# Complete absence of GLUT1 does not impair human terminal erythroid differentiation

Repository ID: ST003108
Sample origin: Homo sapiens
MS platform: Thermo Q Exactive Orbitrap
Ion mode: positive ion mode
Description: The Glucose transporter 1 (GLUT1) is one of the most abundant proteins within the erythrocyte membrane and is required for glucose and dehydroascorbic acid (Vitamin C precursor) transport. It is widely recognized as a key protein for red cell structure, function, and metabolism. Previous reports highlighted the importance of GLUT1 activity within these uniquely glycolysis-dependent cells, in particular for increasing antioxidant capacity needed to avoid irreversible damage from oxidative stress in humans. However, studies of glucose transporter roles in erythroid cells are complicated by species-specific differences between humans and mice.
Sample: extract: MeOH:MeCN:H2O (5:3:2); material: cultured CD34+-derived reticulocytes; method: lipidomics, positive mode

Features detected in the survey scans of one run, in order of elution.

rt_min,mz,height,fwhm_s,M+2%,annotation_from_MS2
3.93,284.2947,6.9e5,82,-,
4.04,526.3163,3.1e5,78,-,C31H44NO6+
4.04,431.2427,1.7e5,82,-,
4.06,394.2223,4.2e6,86,-,C21H28O6 [M+NH4]+
4.06,376.2118,3.8e6,81,-,Bisphenol A (2;3-dihydroxypropyl) glycidyl ether; C21H26O5 [M+NH4]+
4.06,209.1172,2.8e6,82,-,C12H17O3+
4.06,436.2692,1.6e6,80,-,
4.06,484.2693,1.3e6,78,6,C28H38NO6+
4.06,478.3163,1.0e6,85,-,
4.06,191.1066,7.8e5,85,-,
4.06,155.1542,7.3e5,87,-,
4.06,466.2588,6.3e5,85,-,C28H36NO5+
4.06,130.1591,6.0e5,97,-,C8H20N+
4.06,419.2426,4.8e5,78,-,
4.06,135.0805,4.1e5,80,-,C9H11O+
4.06,418.2223,3.1e5,81,-,C23H32NO6+
4.06,436.2334,2.7e5,78,-,C23H34NO7+
4.24,239.1060,1.6e5,17,-,
4.28,358.2012,2.7e6,93,3,Bisphenol A diglycidyl ether; C21H24O4 [M+NH4]+
4.28,418.2585,1.0e6,89,-,C24H36NO5+
4.28,377.1964,4.3e5,86,-,
4.28,251.1641,4.1e5,84,-,C15H23O3+
4.28,448.2690,1.9e5,78,-,C25H38NO6+
4.43,251.1278,1.7e5,100,-,
4.54,290.0815,3.0e5,63,-,
4.54,461.2895,1.6e5,85,-,
4.60,138.0913,1.9e5,94,-,
4.60,271.0505,1.8e5,63,-,
4.63,247.0506,5.3e5,70,-,
4.63,146.1539,4.3e5,113,-,C8H20NO+
4.63,419.2619,2.7e5,87,-,
4.78,132.1384,4.2e6,110,-,C7H18NO+
4.78,263.2693,4.1e5,12,-,
4.78,204.9950,2.5e5,6,-,
4.78,224.0259,2.1e5,5,-,
4.80,249.2536,1.0e6,9,-,
4.80,235.2380,9.7e5,8,-,
4.80,199.9992,8.9e5,8,-,
4.80,218.0323,8.7e5,6,40,
4.80,159.0189,8.0e5,6,-,
4.80,200.0594,6.3e5,6,-,
4.80,219.0302,5.9e5,6,-,
4.80,203.1128,5.3e5,6,-,
4.80,219.0904,4.9e5,6,-,
4.80,261.1809,4.8e5,5,-,
4.80,178.0499,4.0e5,5,-,
4.80,140.9858,4.0e5,8,-,
4.80,184.0820,3.9e5,6,-,
4.80,161.0143,3.3e5,6,-,
4.80,197.0221,3.0e5,6,-,
4.80,158.0111,2.9e5,6,-,
4.80,238.0613,2.3e5,5,-,
4.80,155.9954,2.2e5,6,-,
4.80,263.1703,2.1e5,8,-,
4.80,244.1394,2.0e5,6,-,
4.80,260.1171,2.0e5,6,-,
4.80,160.0168,1.9e5,6,-,
4.80,216.0279,1.7e5,6,-,
4.80,180.0453,1.6e5,5,-,
4.80,181.0283,1.6e5,5,-,
4.80,216.0530,1.6e5,6,-,
4.82,395.4108,3.4e6,6,3,C24H51N4+
4.82,198.2091,3.2e6,5,-,
4.82,199.0013,2.6e6,6,38,
4.82,256.2746,1.5e6,5,-,C15H34N3+
4.82,139.9879,1.5e6,6,43,
4.82,158.1652,7.1e5,6,-,C8H20N3+
4.82,181.0145,5.8e5,6,-,
4.82,282.2904,5.1e5,5,-,C17H36N3+
4.82,184.1809,3.4e5,5,-,
4.82,183.0100,2.4e5,6,-,
4.82,157.9746,2.3e5,6,-,
4.82,140.9957,2.3e5,6,-,
4.82,175.0013,2.2e5,5,-,
4.82,202.2278,1.8e5,6,-,
4.82,182.0222,1.8e5,6,-,
4.84,277.1758,4.3e6,4,-,C12H25N2O5+
4.84,146.1652,2.5e6,6,-,spermidine; C7H19N3 [M+H]+
4.84,227.2230,1.4e6,6,-,C12H27N4+
4.84,245.2336,6.7e5,5,-,N1-acetylspermine; C12H28N4O [M+H]+
4.84,233.1496,2.8e5,6,-,
4.84,279.2543,2.5e5,5,-,
4.84,215.2231,2.3e5,5,-,C11H27N4+
4.84,129.1388,1.9e5,5,-,C7H17N2+
4.84,164.9206,1.8e5,5,-,
4.86,140.1046,2.9e5,9,-,
4.86,154.1202,2.4e5,9,-,
